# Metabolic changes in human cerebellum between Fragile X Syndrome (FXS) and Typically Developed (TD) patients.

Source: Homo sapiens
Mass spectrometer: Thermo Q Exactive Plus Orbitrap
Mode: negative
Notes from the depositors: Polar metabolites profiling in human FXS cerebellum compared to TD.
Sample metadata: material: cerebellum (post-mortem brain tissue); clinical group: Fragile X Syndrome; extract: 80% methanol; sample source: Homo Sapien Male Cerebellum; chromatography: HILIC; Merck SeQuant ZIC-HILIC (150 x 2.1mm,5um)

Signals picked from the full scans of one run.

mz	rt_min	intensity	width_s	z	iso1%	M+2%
133.040	2.19	2.6e4	9	-	-	-
158.892	2.19	2.2e4	20	-	-	-
183.102	2.19	2.2e4	23	-	-	-
167.037	2.19	2.2e4	12	-	-	-
238.870	2.19	2.1e4	12	-	-	-
122.024	2.19	2.0e4	19	-	-	-
690.906	2.19	1.7e4	13	-	-	-
111.044	2.19	1.6e4	6	-	-	-
257.116	2.19	1.6e4	6	-	-	-
227.129	2.19	1.6e4	25	-	-	-
186.078	2.21	1.3e5	13	-	-	-
159.067	2.21	1.1e5	13	-	-	-
124.050	2.21	1.1e5	16	-	-	-
147.067	2.21	8.6e4	18	-	-	-
571.289	2.21	6.5e4	10	1	31	-
97.039	2.21	6.1e4	13	-	-	-
144.056	2.21	5.4e4	13	-	-	-
133.059	2.21	3.2e4	10	-	-	-
115.050	2.21	2.8e4	19	-	-	-
204.913	2.21	2.4e4	19	-	-	-
156.920	2.21	2.3e4	6	-	-	-
221.082	2.21	2.2e4	6	-	-	-
218.969	2.21	2.2e4	19	-	-	-
156.066	2.21	2.0e4	20	-	-	-
157.051	2.24	1.3e5	13	-	-	-
75.007	2.24	1.3e5	6	-	-	-
107.043	2.24	1.0e5	13	-	-	-
175.062	2.24	1.0e5	13	-	-	-
107.024	2.24	9.3e4	12	-	-	-
146.071	2.24	6.2e4	12	-	-	-
187.062	2.24	5.8e4	13	-	-	-
161.046	2.24	4.7e4	15	-	-	-
96.055	2.24	4.3e4	15	-	-	-
225.089	2.24	4.3e4	3	-	-	-
173.117	2.24	4.0e4	28	-	-	-
150.030	2.24	3.9e4	15	-	-	-
138.030	2.24	3.8e4	6	-	-	-
116.034	2.24	3.4e4	7	-	-	-
228.089	2.24	2.8e4	11	-	-	-
239.105	2.24	2.3e4	12	-	-	-
256.192	2.24	2.1e4	6	-	-	-
556.326	2.24	2.1e4	10	1	34	-
251.032	2.24	2.0e4	21	-	-	-
92.020	2.24	1.9e4	12	-	-	-
243.100	2.24	1.9e4	13	-	-	-
107.037	2.24	1.8e4	7	-	-	-
234.838	2.26	2.5e4	30	-	-	-
240.143	2.26	1.7e4	18	-	-	-
187.006	2.28	1.0e5	7	-	-	-
172.105	2.28	2.5e4	20	-	-	-
93.016	2.28	2.5e4	15	-	-	-
122.032	2.28	2.3e4	34	-	-	-
170.081	2.28	2.0e4	18	-	-	-
251.083	2.29	4.8e4	9	1	17	-
243.899	2.31	1.4e5	18	-	-	-
201.906	2.31	4.7e4	22	-	-	-
244.897	2.31	4.7e4	13	-	-	-
225.007	2.31	3.9e4	8	-	-	-
183.138	2.31	2.3e4	38	-	-	-
186.114	2.31	2.0e4	9	-	-	-
255.247	2.31	1.9e4	23	-	-	-
163.076	2.31	1.8e4	9	-	-	-
245.895	2.33	4.2e4	19	-	-	-
184.062	2.33	2.8e4	6	-	-	-
255.219	2.33	2.1e4	18	-	-	-
122.966	2.33	1.9e4	18	-	-	-
159.102	2.36	3.6e4	70	-	-	-
168.102	2.36	2.3e4	18	-	-	-
201.113	2.36	1.7e4	19	-	-	-
133.065	2.36	1.7e4	12	-	-	-
97.028	2.38	3.2e4	19	-	-	-
196.024	2.38	2.0e4	6	-	-	-
185.027	2.38	1.9e4	6	-	-	-
156.920	2.38	1.9e4	7	-	-	-
153.991	2.38	1.7e4	9	-	-	-
93.000	2.38	1.7e4	10	-	-	-
213.143	2.38	1.6e4	10	-	-	-
207.012	2.41	1.2e5	7	-	-	-
145.086	2.41	2.9e4	85	-	-	-
228.160	2.43	7.7e4	4	1	16	-
238.128	2.43	4.4e4	8	-	-	-
749.431	2.43	4.1e4	7	-	-	-
217.853	2.43	3.0e4	12	-	-	-
152.071	2.43	2.5e4	26	-	-	-
126.994	2.43	2.2e4	6	-	-	-
127.039	2.43	2.0e4	16	-	-	-
481.463	2.43	1.7e4	28	-	-	-
771.932	2.46	1.4e5	9	2	95	-
722.353	2.46	1.3e5	6	3	103	-
836.453	2.46	9.1e4	6	2	70	-
385.052	2.46	8.0e4	4	1	23	-
938.485	2.46	5.3e4	7	2	100	-
952.501	2.46	3.8e4	9	2	94	-
785.948	2.46	3.6e4	9	2	129	-
263.628	2.46	3.6e4	6	2	24	-
930.487	2.46	3.4e4	6	-	-	-
624.789	2.46	2.6e4	3	-	-	-
625.542	2.46	2.4e4	3	-	-	-
227.092	2.46	1.9e4	6	-	-	-
236.173	2.46	1.8e4	6	-	-	-
229.156	2.46	1.6e4	4	-	-	-
309.102	2.46	1.1e5	4	1	14	-
236.092	2.46	8.6e4	4	-	-	-
586.638	2.46	5.4e4	5	3	93	-
411.094	2.46	3.1e4	10	1	29	-
611.318	2.46	3.0e4	3	3	68	-
348.122	2.46	1.7e4	6	-	-	-
614.287	2.46	1.6e4	7	2	113	-
202.108	2.48	1.5e5	6	-	-	-
101.944	2.48	1.1e5	6	-	-	-
102.000	2.48	1.0e5	7	-	-	-
916.474	2.48	8.2e4	6	2	66	-
940.501	2.48	7.6e4	7	2	83	-
170.996	2.48	7.4e4	13	-	-	-
731.697	2.48	6.6e4	7	3	130	-
714.354	2.48	5.9e4	9	3	113	-
723.696	2.48	5.8e4	7	-	-	-
880.462	2.48	5.7e4	6	2	87	-
102.056	2.48	4.5e4	7	-	-	-
103.501	2.48	3.7e4	6	-	-	-
254.698	2.48	3.6e4	6	-	-	-
103.557	2.48	3.5e4	7	-	-	-
425.110	2.48	3.0e4	10	1	25	-
101.942	2.48	2.9e4	7	-	-	-
101.998	2.48	2.9e4	6	-	-	-
724.366	2.48	2.9e4	7	-	-	-
588.286	2.48	2.5e4	8	1	23	-
139.075	2.48	1.9e4	9	-	-	-
625.040	2.48	1.7e4	4	-	-	-
553.189	2.48	2.4e4	7	1	32	-
477.065	2.48	1.8e4	6	-	-	-
121.051	2.50	7.9e4	13	-	-	-
111.055	2.50	5.9e4	18	-	-	-
196.010	2.50	5.7e4	10	-	-	-
614.537	2.50	3.8e4	7	-	-	-
146.035	2.50	3.8e4	9	-	-	-
945.510	2.50	3.7e4	10	-	-	-
108.019	2.50	3.6e4	9	-	-	-
184.062	2.50	3.5e4	10	-	-	-
216.089	2.50	3.3e4	7	-	-	-
213.089	2.50	2.9e4	9	-	-	-
850.971	2.50	2.8e4	6	-	-	-
201.077	2.50	2.7e4	13	-	-	-
574.269	2.50	2.3e4	7	1	32	-
150.030	2.50	2.1e4	6	-	-	-
139.050	2.50	1.9e4	9	-	-	-
135.030	2.50	1.9e4	6	-	-	-
439.126	2.50	1.7e4	15	-	-	-
134.994	2.50	1.7e4	6	-	-	-
122.024	2.50	1.6e4	6	-	-	-
621.545	2.51	2.0e4	7	-	-	-
148.051	2.53	1.4e5	9	-	-	-
134.035	2.53	1.4e5	9	-	-	-
92.024	2.53	1.3e5	9	-	-	-
136.051	2.53	1.2e5	10	-	-	-
171.067	2.53	1.2e5	10	-	-	-
163.062	2.53	1.2e5	9	-	-	-
150.066	2.53	1.2e5	12	-	-	-
90.922	2.53	1.0e5	113	-	-	-
131.035	2.53	1.0e5	9	-	-	-
130.040	2.53	8.7e4	9	-	-	-
133.051	2.53	8.5e4	9	-	-	-
159.067	2.53	8.3e4	12	-	-	-
162.066	2.53	8.0e4	9	-	-	-
175.062	2.53	8.0e4	9	-	-	-
118.040	2.53	7.8e4	10	-	-	-
122.035	2.53	7.7e4	9	-	-	-
147.067	2.53	6.1e4	9	-	-	-
198.078	2.53	6.1e4	9	-	-	-
110.035	2.53	5.8e4	9	-	-	-
189.077	2.53	5.6e4	10	-	-	-
177.077	2.53	5.2e4	9	-	-	-
149.046	2.53	4.7e4	9	-	-	-
134.071	2.53	4.6e4	10	-	-	-
146.071	2.53	4.4e4	12	-	-	-
144.056	2.53	4.3e4	10	-	-	-
202.073	2.53	4.1e4	7	-	-	-
152.045	2.53	4.1e4	15	-	-	-
93.008	2.53	3.8e4	7	-	-	-
190.073	2.53	3.4e4	9	-	-	-
228.089	2.53	3.4e4	4	-	-	-
166.061	2.53	3.3e4	15	-	-	-
116.024	2.53	3.2e4	7	-	-	-
164.082	2.53	2.8e4	12	-	-	-
212.093	2.53	2.6e4	6	-	-	-
165.077	2.53	2.6e4	9	-	-	-
164.046	2.53	2.6e4	7	-	-	-
94.029	2.53	2.4e4	53	-	-	-
138.030	2.53	2.4e4	6	-	-	-
239.105	2.53	2.1e4	6	-	-	-
182.854	2.53	2.0e4	9	-	-	-
199.061	2.53	1.7e4	6	-	-	-
131.070	2.55	3.4e4	66	-	-	-
158.892	2.55	2.9e4	42	-	-	-
99.044	2.55	2.6e4	15	-	-	-
243.100	2.55	1.8e4	7	-	-	-
152.071	2.55	1.6e4	9	-	-	-
134.006	2.58	1.4e5	18	-	-	-
146.965	2.58	1.2e5	6	-	-	-
269.024	2.58	2.8e4	14	-	-	-
